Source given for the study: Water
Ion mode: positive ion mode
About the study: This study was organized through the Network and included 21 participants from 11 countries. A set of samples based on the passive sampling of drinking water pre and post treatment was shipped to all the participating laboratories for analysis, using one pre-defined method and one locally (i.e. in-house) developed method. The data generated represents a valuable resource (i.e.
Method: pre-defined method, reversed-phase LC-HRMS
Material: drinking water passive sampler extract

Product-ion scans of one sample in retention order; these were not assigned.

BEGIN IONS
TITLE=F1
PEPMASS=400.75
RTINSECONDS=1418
89.0572 68
133.0822 45
133.0854 54
164.9175 35
184.8895 34
283.2593 64
283.2640 69
301.1394 32
311.2869 33
311.2919 68
327.0786 100
327.0887 37
369.1202 41
369.1256 35
END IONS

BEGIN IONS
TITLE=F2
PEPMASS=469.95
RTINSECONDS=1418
133.0838 100
164.9156 11
177.1126 36
239.1521 17
283.1766 88
284.1720 11
387.1134 9
443.1771 12
443.2037 17
443.3338 16
455.3166 35
456.3147 13
457.3528 26
459.1830 19
END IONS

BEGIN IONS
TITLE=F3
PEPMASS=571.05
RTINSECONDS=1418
89.0598 57
133.0838 100
177.1107 47
221.1345 12
327.1979 50
371.2297 64
372.2311 17
415.2520 26
499.2440 12
517.3499 31
540.4481 15
545.3938 29
545.4102 27
561.3701 17
END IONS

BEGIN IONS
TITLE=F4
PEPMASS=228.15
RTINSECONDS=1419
55.0535 97
57.0673 98
57.0695 100
67.0521 57
69.0683 55
77.0371 83
88.0716 58
88.0742 69
89.0572 55
93.0677 42
93.0691 42
102.0900 65
215.1241 57
215.1282 52
END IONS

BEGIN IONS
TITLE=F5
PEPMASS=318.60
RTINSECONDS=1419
57.0695 4
89.0572 5
135.0424 15
161.0945 19
311.1556 5
311.1630 6
311.1680 5
312.3304 100
312.3602 8
313.3286 23
313.3509 4
313.3559 4
313.3633 4
313.3683 4
END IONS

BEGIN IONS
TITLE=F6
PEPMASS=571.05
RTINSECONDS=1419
89.0572 75
133.0838 100
177.1106 31
327.1978 46
371.2268 75
499.2407 38
517.3338 48
517.3529 74
518.3496 27
531.2452 36
545.4067 57
555.3162 35
561.3732 46
561.3865 47
END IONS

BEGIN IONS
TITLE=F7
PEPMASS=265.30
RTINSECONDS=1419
57.0684 35
69.0683 5
71.0836 19
81.0696 4
88.0742 11
88.0795 4
102.0872 9
102.0914 7
158.1521 16
256.2636 100
256.2884 4
257.2646 15
257.2691 13
257.2804 4
END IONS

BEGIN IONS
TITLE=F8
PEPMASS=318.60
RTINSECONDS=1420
57.0684 5
89.0572 8
89.0611 4
135.0391 8
135.0424 12
161.0963 18
232.0780 3
311.1630 5
312.3279 100
312.3528 11
312.3602 5
313.3311 22
313.3360 17
313.3609 5
END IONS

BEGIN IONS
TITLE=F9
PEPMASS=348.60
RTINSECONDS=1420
89.0545 30
89.0585 57
109.0998 27
133.0838 29
164.9192 27
192.0954 26
210.1051 96
210.1112 100
326.9592 50
326.9668 44
327.0709 47
327.0760 64
327.0836 56
327.0887 39
END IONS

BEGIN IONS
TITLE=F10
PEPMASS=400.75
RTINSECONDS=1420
133.0854 32
164.9192 56
164.9228 42
184.8914 36
283.2521 34
283.2592 56
283.2663 85
311.2893 48
311.2967 57
311.3017 44
327.0760 83
327.0810 100
369.1201 32
399.1820 35
END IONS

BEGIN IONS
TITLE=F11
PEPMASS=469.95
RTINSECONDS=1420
89.0585 33
133.0870 33
164.9210 35
283.1789 51
387.1078 33
443.1711 52
443.1829 61
443.2095 32
443.3366 32
455.3135 66
456.3085 31
457.3497 100
458.3559 41
459.1828 33
END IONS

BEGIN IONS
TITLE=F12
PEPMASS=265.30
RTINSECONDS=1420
55.0514 8
57.0694 56
69.0694 9
71.0848 24
88.0742 16
102.0871 7
102.0899 8
116.1047 6
158.1503 29
158.1538 26
256.2635 100
257.2623 16
257.2690 19
257.2758 10
END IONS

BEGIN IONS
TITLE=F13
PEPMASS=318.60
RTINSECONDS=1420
57.0673 3
57.0694 3
89.0571 4
89.0598 4
135.0440 10
161.0944 15
311.1653 5
312.3303 100
312.3551 9
312.3650 4
313.3284 18
313.3334 16
313.3682 3
314.3331 3
END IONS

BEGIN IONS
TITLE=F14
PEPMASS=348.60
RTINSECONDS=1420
69.0683 24
73.0463 23
89.0571 53
133.0853 48
133.0902 28
164.9191 20
210.1050 63
210.1090 100
326.9641 39
326.9692 40
326.9742 23
327.0631 21
327.0758 51
327.0859 37
END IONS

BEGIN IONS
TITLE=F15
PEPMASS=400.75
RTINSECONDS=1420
89.0571 69
89.0598 74
133.0837 41
164.9173 62
184.8875 47
283.2520 46
283.2662 93
311.2892 50
311.2941 70
327.0758 85
327.0834 100
328.0870 33
369.1281 36
399.1762 32
END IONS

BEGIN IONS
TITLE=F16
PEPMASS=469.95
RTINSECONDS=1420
164.9191 23
184.8875 17
387.1131 26
443.1856 47
443.3334 36
444.1880 21
455.3163 75
456.3113 19
456.3263 20
457.3584 100
458.3557 31
459.1765 29
END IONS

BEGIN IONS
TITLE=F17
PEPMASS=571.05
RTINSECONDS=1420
89.0584 70
133.0821 100
164.9227 26
177.1105 40
184.8875 26
327.2053 33
371.2294 49
499.2310 42
517.3558 91
518.3525 33
531.2385 24
545.4032 87
546.4101 33
561.3829 59
END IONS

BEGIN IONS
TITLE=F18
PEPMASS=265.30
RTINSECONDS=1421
57.0694 54
69.0671 5
71.0824 20
71.0848 27
71.0872 14
88.0755 15
102.0899 13
158.1521 32
256.2613 100
256.2657 97
257.2600 9
257.2645 15
257.2690 16
257.2780 7
END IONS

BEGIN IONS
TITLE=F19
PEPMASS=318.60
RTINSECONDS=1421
57.0684 5
116.1047 3
135.0407 10
135.0440 12
161.0927 18
232.0736 3
232.0779 3
311.1628 6
312.3278 100
312.3576 8
312.3650 4
313.3309 19
313.3458 6
313.3632 5
END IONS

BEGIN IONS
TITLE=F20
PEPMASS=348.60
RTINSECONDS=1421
57.0694 25
89.0571 79
89.0598 80
133.0821 39
192.0992 25
203.0515 24
210.1050 75
210.1090 100
210.1172 33
326.9565 20
326.9641 36
327.0656 21
327.0758 54
327.0859 34
END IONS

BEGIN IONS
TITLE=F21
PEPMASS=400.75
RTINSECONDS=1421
89.0584 100
89.0624 76
133.0805 50
133.0853 46
164.9191 52
283.2638 77
283.2756 35
311.2941 60
311.2990 60
327.0732 100
327.0783 74
327.0834 66
369.1227 53
399.1790 45
END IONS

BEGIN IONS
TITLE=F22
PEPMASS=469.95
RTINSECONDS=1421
133.0853 17
164.9173 16
184.8894 13
283.1693 11
387.1103 20
443.1856 30
443.3186 13
443.3334 17
455.3163 35
456.3083 12
457.3494 100
458.3587 27
459.1826 21
END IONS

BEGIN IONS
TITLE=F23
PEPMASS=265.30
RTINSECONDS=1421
55.0525 7
57.0684 49
58.0717 4
69.0683 6
71.0836 25
74.0576 6
88.0742 18
102.0885 8
158.1539 24
256.2636 100
257.2578 7
257.2646 14
257.2691 14
257.2781 5
END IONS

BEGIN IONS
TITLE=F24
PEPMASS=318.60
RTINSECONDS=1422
57.0684 4
57.0716 4
89.0585 10
133.0854 5
135.0424 15
161.0945 19
311.1604 6
311.1654 6
312.3304 100
312.3552 15
312.3626 9
313.3285 22
313.3484 5
313.3558 5
END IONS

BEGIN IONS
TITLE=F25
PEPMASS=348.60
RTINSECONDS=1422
57.0684 25
89.0558 37
89.0598 45
133.0838 29
164.9228 24
192.0954 22
203.0515 26
210.1111 100
210.1193 28
326.9616 33
326.9667 36
327.0759 71
327.0809 76
328.0795 30
END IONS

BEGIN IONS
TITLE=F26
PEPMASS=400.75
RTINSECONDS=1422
89.0585 100
133.0821 71
133.0870 33
164.9174 40
283.2592 61
283.2639 61
311.2917 63
311.2991 36
327.0708 60
327.0759 99
327.0835 79
369.1254 43
369.1335 32
399.1819 39
END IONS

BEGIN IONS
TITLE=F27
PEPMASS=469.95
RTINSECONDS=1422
133.0838 7
164.9174 10
180.8913 9
387.1187 11
443.1769 17
443.2094 11
443.3394 13
455.3104 34
456.3054 7
457.3525 100
458.3558 20
459.1797 13
END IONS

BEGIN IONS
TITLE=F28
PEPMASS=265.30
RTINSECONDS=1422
55.0514 5
55.0546 5
57.0684 40
71.0836 21
88.0755 17
95.0828 5
102.0900 12
158.1521 24
256.2636 100
256.2726 30
256.2838 5
257.2601 9
257.2668 11
257.2713 11
END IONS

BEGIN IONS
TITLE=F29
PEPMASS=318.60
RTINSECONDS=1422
57.0684 5
89.0585 8
135.0407 10
135.0440 11
161.0945 17
311.1604 6
312.3279 100
312.3477 20
312.3527 12
312.3601 7
313.3285 19
313.3409 12
313.3608 6
313.3658 5
END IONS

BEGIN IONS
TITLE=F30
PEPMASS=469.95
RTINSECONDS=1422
89.0585 22
133.0838 16
164.9174 15
184.8875 10
283.1741 13
387.1215 14
443.1828 32
443.3424 13
455.3163 32
456.3174 12
457.3466 100
458.3528 31
459.1767 16
END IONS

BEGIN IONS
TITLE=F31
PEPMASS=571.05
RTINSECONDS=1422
89.0571 20
133.0838 100
164.9192 17
177.1087 30
327.2003 41
371.2295 34
499.2405 30
517.3592 41
531.2515 15
545.4033 69
546.3971 28
555.3094 21
561.3797 44
562.3780 18
END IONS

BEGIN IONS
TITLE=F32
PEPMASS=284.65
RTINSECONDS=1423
55.0535 12
57.0694 22
69.0659 16
69.0729 14
83.0840 14
89.0571 100
95.0841 18
109.0968 15
133.0854 32
201.0500 23
250.9675 17
267.0009 16
279.0974 17
282.2747 14
END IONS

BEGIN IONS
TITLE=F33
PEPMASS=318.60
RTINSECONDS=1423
57.0684 4
89.0584 9
116.1047 3
133.0837 4
135.0407 13
161.0944 20
177.0527 2
232.0758 2
311.1653 6
311.2966 3
312.3303 100
313.3259 19
313.3557 5
314.3356 3
END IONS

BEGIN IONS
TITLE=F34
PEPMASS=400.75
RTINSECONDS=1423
89.0558 31
89.0584 47
164.9173 50
164.9209 47
283.2638 72
283.2709 36
311.2867 63
311.2941 52
311.2991 56
311.3040 36
327.0656 43
327.0783 100
327.0910 33
369.1200 38
END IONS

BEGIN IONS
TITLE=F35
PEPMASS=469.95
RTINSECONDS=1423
89.0584 21
133.0837 43
149.0212 12
164.9155 12
177.1087 19
239.1476 32
283.1764 58
387.1159 14
443.1797 21
443.3305 18
455.3163 31
457.3465 100
458.3497 32
459.1796 11
END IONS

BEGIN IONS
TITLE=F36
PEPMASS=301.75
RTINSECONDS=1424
55.0525 8
57.0673 10
57.0694 11
69.0683 8
91.0513 11
95.0828 9
135.0407 55
135.0521 14
154.1194 8
161.0944 100
177.0489 9
177.0527 9
177.0564 8
184.8837 8
END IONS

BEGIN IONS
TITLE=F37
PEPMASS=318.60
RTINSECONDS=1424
57.0684 5
89.0571 6
135.0440 13
161.0944 22
311.1604 6
312.3278 100
312.3501 19
312.3551 13
312.3625 4
313.3259 15
313.3334 17
313.3433 7
313.3508 5
313.3582 5
END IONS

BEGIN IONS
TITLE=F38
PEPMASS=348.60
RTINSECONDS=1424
57.0673 30
69.0683 25
89.0584 29
133.0854 37
192.0953 26
210.1070 100
210.1172 32
326.9565 32
326.9641 44
326.9692 48
326.9768 29
327.0758 73
327.9676 20
331.2093 20
END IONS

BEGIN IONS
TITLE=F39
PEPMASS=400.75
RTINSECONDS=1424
89.0584 100
133.0821 74
164.9209 44
184.8894 41
283.2591 86
283.2638 72
283.2709 53
311.2892 68
311.2991 49
311.3040 49
327.0809 97
327.0885 81
369.1227 43
369.1308 58
END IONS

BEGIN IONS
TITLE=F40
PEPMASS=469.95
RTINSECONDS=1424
89.0584 41
133.0821 20
164.9173 8
239.1476 13
283.1788 15
387.1187 10
443.1797 14
443.1945 11
443.3334 9
455.3133 20
457.3495 100
458.3437 21
458.3587 19
459.1796 12
END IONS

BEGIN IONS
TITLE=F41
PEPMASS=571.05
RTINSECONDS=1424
89.0598 18
133.0854 37
164.9173 17
327.2002 18
371.2321 18
499.2436 28
517.3495 50
531.2482 27
545.4032 100
546.4036 28
555.3093 18
561.3729 59
562.3879 20
END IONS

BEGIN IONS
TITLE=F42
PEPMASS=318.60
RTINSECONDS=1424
89.0585 7
89.0611 6
135.0424 13
161.0945 23
232.0780 5
311.1580 4
311.1630 5
312.3279 100
312.3477 16
312.3552 12
313.3285 19
313.3434 6
313.3484 6
313.3608 7
END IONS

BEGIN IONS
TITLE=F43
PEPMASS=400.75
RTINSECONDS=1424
89.0571 69
89.0598 53
133.0854 59
164.9174 54
184.8856 44
283.2545 45
283.2615 90
283.2663 67
311.2942 56
327.0708 57
327.0784 100
369.1201 36
369.1282 53
399.1736 39
END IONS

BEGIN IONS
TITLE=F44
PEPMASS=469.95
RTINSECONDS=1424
133.0838 8
164.9174 9
387.1160 16
443.1740 26
443.1976 17
443.2183 10
443.3217 10
455.3134 29
457.3496 100
458.3529 26
459.1857 13
463.3887 7
END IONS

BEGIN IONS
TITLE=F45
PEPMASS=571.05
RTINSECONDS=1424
89.0598 35
133.0838 66
177.1087 41
327.2029 44
371.2241 41
499.2280 30
517.3464 54
531.3745 18
545.4066 100
546.4005 43
555.2996 19
561.3731 71
562.3781 28
END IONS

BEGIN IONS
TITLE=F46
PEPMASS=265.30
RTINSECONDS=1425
55.0525 7
57.0684 43
69.0683 5
71.0836 20
88.0729 14
88.0769 7
102.0900 11
158.1486 14
158.1521 19
159.0821 5
256.2636 100
256.2771 16
257.2646 20
257.2691 15
END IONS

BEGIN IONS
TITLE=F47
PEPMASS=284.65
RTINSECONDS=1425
57.0684 43
57.0705 41
69.0683 24
89.0585 100
95.0842 28
121.0991 29
133.0838 26
201.0441 55
250.9675 35
266.9987 29
267.0056 26
279.0880 37
279.0927 33
282.2748 27
END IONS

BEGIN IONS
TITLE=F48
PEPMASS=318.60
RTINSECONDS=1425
57.0684 6
89.0585 12
133.0838 8
135.0424 15
135.0473 8
161.0945 23
232.0737 8
311.1679 7
312.3254 100
312.3304 99
312.3453 22
312.3626 8
313.3285 18
313.3360 16
END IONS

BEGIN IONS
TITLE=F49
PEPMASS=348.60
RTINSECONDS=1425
57.0684 26
89.0571 51
89.0598 38
164.9156 22
192.1012 28
203.0495 23
210.1010 43
210.1050 82
210.1091 100
326.9642 38
326.9693 29
327.0759 46
327.0810 39
327.0886 29
END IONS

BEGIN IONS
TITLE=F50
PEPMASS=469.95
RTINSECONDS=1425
164.9192 10
200.8591 7
387.1132 17
443.1799 25
443.2006 13
443.3306 11
444.1882 7
455.3044 23
456.3145 9
457.3166 7
457.3496 100
458.3499 26
459.1737 11
463.3947 8
END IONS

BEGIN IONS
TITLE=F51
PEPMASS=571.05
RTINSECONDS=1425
89.0585 37
133.0838 92
177.1106 42
327.2003 47
371.2322 28
499.2437 35
517.3464 41
531.2548 24
531.3842 22
545.4066 100
546.3972 33
546.4136 34
561.3698 70
562.3781 29
END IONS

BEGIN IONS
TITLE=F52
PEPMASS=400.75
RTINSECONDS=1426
123.1143 35
164.9140 45
164.9176 54
164.9230 70
184.8859 38
283.2572 73
283.2643 76
311.2897 57
311.2947 64
327.0764 100
327.0840 54
327.0891 51
369.1260 49
399.1854 53
END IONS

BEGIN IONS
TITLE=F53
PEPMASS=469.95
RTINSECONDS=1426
164.9158 11
387.1110 16
443.1805 31
443.3135 8
443.3312 10
444.1740 8
455.3141 24
456.3121 10
457.3503 100
458.3565 25
459.1774 14
END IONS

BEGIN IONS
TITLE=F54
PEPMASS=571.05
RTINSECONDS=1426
89.0573 16
133.0840 67
177.1109 21
327.2008 34
371.2327 16
499.2319 26
499.2570 15
517.3441 28
531.2491 16
545.3976 100
546.4078 26
555.3036 17
561.3739 61
562.3822 23
END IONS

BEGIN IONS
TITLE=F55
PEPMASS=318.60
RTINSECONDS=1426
89.0586 21
133.0856 8
135.0426 15
161.0929 23
161.0965 21
232.0719 14
311.1659 7
312.3283 100
312.3383 60
312.3457 25
312.3531 21
313.3290 20
313.3364 16
313.3613 8
END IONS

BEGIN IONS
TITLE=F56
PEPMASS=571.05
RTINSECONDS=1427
89.0586 43
133.0840 84
177.1127 39
327.2008 43
371.2219 24
499.2444 31
517.3504 25
540.4486 15
545.4074 100
546.4078 29
555.2971 16
559.3203 18
561.3806 58
562.3788 21
END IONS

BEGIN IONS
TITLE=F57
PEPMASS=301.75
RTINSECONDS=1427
57.0674 10
57.0695 8
81.0659 7
91.0528 11
93.0691 7
95.0829 7
121.0992 7
135.0425 41
161.0946 100
161.1053 14
164.9193 7
177.0529 8
177.0566 7
184.8896 8
END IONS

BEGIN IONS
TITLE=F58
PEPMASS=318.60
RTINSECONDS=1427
57.0684 7
135.0425 14
135.0458 13
161.0946 24
232.0739 11
311.1632 7
312.3282 100
312.3481 23
312.3530 13
312.3580 17
312.3629 9
313.3263 18
313.3313 19
313.3437 8
END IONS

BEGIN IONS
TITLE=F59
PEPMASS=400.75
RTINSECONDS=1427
164.9157 58
164.9193 72
164.9229 55
184.8858 44
283.2595 100
283.2642 78
311.2920 50
311.2970 51
327.0686 54
327.0788 89
327.0915 39
369.1231 48
399.1767 56
399.1852 40
END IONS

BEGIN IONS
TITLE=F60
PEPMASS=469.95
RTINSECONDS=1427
164.9175 9
184.8877 8
387.1136 19
443.1833 33
443.3340 17
444.1856 10
455.3109 35
456.3179 9
457.3140 8
457.3470 100
457.3770 11
458.3533 24
459.1772 13
END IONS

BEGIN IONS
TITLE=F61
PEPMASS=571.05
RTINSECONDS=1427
89.0599 46
133.0839 75
327.1981 51
371.2325 22
499.2411 37
500.2453 18
517.3470 28
531.2553 18
545.4039 100
546.4108 35
555.3133 19
561.3737 80
562.3885 24
563.3744 24
END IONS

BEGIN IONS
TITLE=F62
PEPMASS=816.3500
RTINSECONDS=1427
89.0586 31
133.0823 36
177.1127 27
221.0845 30
459.2764 34
649.3854 20
649.4354 31
663.4697 29
672.5294 22
677.4786 22
707.4694 21
803.3308 100
804.3378 63
804.3536 35
END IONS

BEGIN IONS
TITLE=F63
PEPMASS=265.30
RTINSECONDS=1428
55.0536 6
57.0695 27
71.0837 16
74.0589 5
88.0743 14
102.0887 10
131.0849 6
158.1470 10
158.1523 13
256.2639 100
256.2863 5
257.2649 19
257.2693 16
257.2784 6
END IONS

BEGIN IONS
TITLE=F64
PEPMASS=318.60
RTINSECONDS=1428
57.0684 6
89.0586 8
116.1063 5
133.0871 4
135.0425 19
161.0946 31
162.0975 5
204.0772 4
232.0739 12
311.1657 8
311.2945 3
312.3257 100
313.3313 20
313.3661 7
END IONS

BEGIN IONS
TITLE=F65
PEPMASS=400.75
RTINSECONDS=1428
89.0586 68
95.0843 31
109.0999 29
133.0855 27
164.9193 54
184.8858 30
283.2642 100
311.2945 73
327.0788 78
328.0900 28
369.1231 31
383.3334 26
393.3002 32
399.1823 43
END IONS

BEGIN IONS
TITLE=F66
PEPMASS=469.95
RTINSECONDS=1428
89.0572 10
133.0871 12
164.9211 12
283.1791 10
387.1108 17
443.1891 31
443.3281 11
444.1768 9
455.3109 30
456.3179 15
457.3500 100
458.3563 24
459.1832 15
END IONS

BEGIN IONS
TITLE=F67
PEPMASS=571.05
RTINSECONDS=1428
89.0586 87
133.0855 100
177.1089 39
327.2032 98
328.2044 21
371.2298 18
415.2437 17
499.2379 37
517.3597 26
540.4484 25
545.3973 77
546.4042 23
555.3034 23
561.3737 61
END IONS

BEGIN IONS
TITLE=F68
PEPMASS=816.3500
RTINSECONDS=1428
133.0839 43
649.4033 22
649.4211 24
649.4283 28
677.4896 20
693.4663 26
803.3149 45
803.3228 51
803.3427 100
803.3626 29
804.3178 28
804.3258 50
804.3337 33
804.3536 29
END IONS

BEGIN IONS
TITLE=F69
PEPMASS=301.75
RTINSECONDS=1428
55.0536 7
57.0684 10
67.0521 7
69.0684 9
81.0658 7
81.0709 7
91.0515 10
123.1126 6
135.0425 66
135.0490 20
161.0946 100
164.9193 6
177.0529 8
177.0585 6
END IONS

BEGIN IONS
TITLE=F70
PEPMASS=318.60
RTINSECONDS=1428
57.0684 7
89.0585 18
133.0839 14
135.0425 16
161.0946 30
232.0696 7
232.0760 8
311.1632 9
311.1682 8
312.3307 100
312.3604 23
313.3313 20
313.3412 12
313.3661 8
END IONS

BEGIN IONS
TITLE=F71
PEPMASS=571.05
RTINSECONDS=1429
89.0585 71
133.0839 100
177.1089 43
327.2006 96
328.2044 21
371.2298 37
415.2436 18
499.2347 38
517.3533 28
540.4483 25
545.4038 80
546.4108 26
555.3000 17
561.3769 56
END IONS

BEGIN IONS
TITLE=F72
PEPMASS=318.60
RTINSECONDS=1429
89.0585 10
135.0425 20
161.0946 31
232.0717 8
311.1607 9
311.1657 9
312.3307 100
312.3455 41
312.3555 23
312.3629 15
313.3238 13
313.3313 21
313.3362 17
313.3611 9
END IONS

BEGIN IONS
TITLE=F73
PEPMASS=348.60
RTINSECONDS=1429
57.0674 25
89.0585 62
89.0612 59
133.0855 24
184.8858 30
192.0975 30
210.1073 100
326.9569 27
326.9645 63
326.9772 28
327.0660 38
327.0711 50
327.0787 77
327.0863 48
END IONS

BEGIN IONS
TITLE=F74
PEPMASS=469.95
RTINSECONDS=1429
133.0839 14
164.9157 13
184.8858 11
283.1767 10
387.1108 23
388.1113 11
443.1832 39
443.3369 20
444.1797 15
455.3138 41
457.3080 12
457.3500 100
458.3532 23
459.1741 17
END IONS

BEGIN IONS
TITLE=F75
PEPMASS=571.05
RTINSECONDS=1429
89.0585 23
133.0839 71
177.1089 36
327.2031 70
371.2298 19
499.2441 38
517.3373 20
517.3501 35
540.4451 29
545.4038 100
546.4141 27
555.3000 21
561.3736 62
562.3818 17
END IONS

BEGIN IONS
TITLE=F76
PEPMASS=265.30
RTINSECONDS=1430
55.0515 6
57.0684 25
71.0825 9
71.0849 13
81.0696 5
88.0743 13
102.0886 8
102.0915 7
158.1522 9
256.2638 100
256.2885 5
257.2648 14
257.2693 14
257.2761 5
END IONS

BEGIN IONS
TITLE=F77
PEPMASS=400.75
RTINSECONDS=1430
164.9193 43
283.2594 91
283.2641 98
283.2712 45
311.2945 68
311.3019 37
327.0711 64
327.0762 100
327.0812 81
327.0863 51
369.1204 40
369.1393 37
388.3934 36
399.1823 39
END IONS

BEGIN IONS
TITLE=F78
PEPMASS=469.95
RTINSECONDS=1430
89.0559 24
133.0806 32
164.9175 18
283.1720 28
387.1163 16
443.1802 40
443.3339 20
455.3138 31
456.3118 12
457.3530 100
458.3532 26
459.1771 16
END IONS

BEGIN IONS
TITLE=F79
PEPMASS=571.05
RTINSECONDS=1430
89.0585 33
133.0839 47
177.1126 25
327.2006 37
371.2325 20
443.1832 22
499.2441 45
500.2484 29
517.3501 43
545.4038 100
546.4140 30
555.3099 36
561.3769 63
562.3818 19
END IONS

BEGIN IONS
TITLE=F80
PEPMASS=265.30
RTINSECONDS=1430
55.0525 7
57.0684 25
71.0837 8
71.0861 7
74.0589 8
88.0730 16
88.0769 7
95.0856 5
102.0886 8
158.1522 7
256.2638 100
257.2626 13
257.2693 15
257.2738 6
END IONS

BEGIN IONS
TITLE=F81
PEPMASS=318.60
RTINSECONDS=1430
57.0684 7
60.0775 4
89.0572 11
116.1093 4
133.0855 4
135.0392 21
161.0946 37
162.0957 4
232.0760 6
311.1632 9
311.2920 5
312.3306 100
313.3288 29
313.3636 11
END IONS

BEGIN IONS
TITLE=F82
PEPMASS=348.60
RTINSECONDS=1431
57.0674 23
81.0684 26
89.0572 29
133.0806 24
164.9175 20
164.9211 21
210.1093 100
210.1133 79
326.9594 33
326.9645 35
326.9721 23
327.0635 21
327.0787 49
327.9679 25
END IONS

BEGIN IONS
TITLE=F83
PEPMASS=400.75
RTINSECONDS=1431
89.0572 49
89.0599 56
133.0823 42
164.9139 52
164.9211 54
184.8896 47
283.2594 81
283.2665 85
311.2845 53
311.2920 81
311.3019 63
327.0711 73
327.0812 100
327.0889 40
END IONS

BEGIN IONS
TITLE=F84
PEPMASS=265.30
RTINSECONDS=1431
55.0525 7
57.0684 30
69.0684 5
71.0825 9
71.0860 8
88.0730 14
102.0901 10
158.1487 7
158.1522 9
256.2638 100
257.2625 14
257.2671 17
257.2716 12
257.2783 5
END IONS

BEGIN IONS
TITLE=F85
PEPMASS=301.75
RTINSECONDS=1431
55.0525 7
57.0674 13
71.0825 7
81.0684 7
89.0585 10
91.0514 7
95.0815 8
95.0842 8
105.0674 8
135.0408 50
135.0441 66
161.0964 100
177.0528 12
177.0566 14
END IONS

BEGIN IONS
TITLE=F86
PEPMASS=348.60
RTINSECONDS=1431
57.0674 33
89.0585 67
98.9794 25
98.9836 28
109.1013 25
133.0839 37
164.9211 28
180.8952 26
210.1052 84
210.1113 100
326.9594 28
326.9721 32
327.0736 32
327.0812 48
END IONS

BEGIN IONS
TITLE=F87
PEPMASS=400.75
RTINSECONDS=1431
89.0585 45
164.9175 53
184.8858 41
283.2547 41
283.2594 79
283.2641 85
283.2689 50
311.2895 58
311.2969 67
327.0762 100
327.0863 51
327.0914 38
369.1258 55
399.1795 54
END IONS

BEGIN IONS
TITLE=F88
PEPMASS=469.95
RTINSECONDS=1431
89.0585 30
133.0855 50
164.9175 17
283.1743 40
387.1135 36
443.1832 58
443.2098 20
443.3250 18
444.1826 17
455.3108 43
457.2959 19
457.3530 100
458.3592 32
459.1771 26
END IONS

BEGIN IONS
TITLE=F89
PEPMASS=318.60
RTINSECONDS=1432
57.0674 7
60.0797 5
89.0559 15
133.0839 6
135.0425 23
161.0946 43
162.0993 5
232.0760 6
311.1682 10
311.2969 4
312.3282 100
312.3530 34
313.3288 24
313.3660 8
END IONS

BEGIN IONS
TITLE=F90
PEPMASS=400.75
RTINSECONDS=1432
89.0559 77
89.0585 43
164.9157 48
164.9193 47
283.2547 62
283.2594 77
283.2665 88
283.2712 47
311.2920 83
311.3019 50
327.0762 100
327.0863 56
369.1258 46
399.1711 43
END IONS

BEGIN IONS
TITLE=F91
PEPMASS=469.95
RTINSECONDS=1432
89.0585 52
133.0855 67
164.9175 14
177.1089 26
239.1457 20
283.1767 57
387.1163 23
443.1832 40
443.3398 19
455.3138 27
457.3470 100
458.3532 27
459.1741 24
END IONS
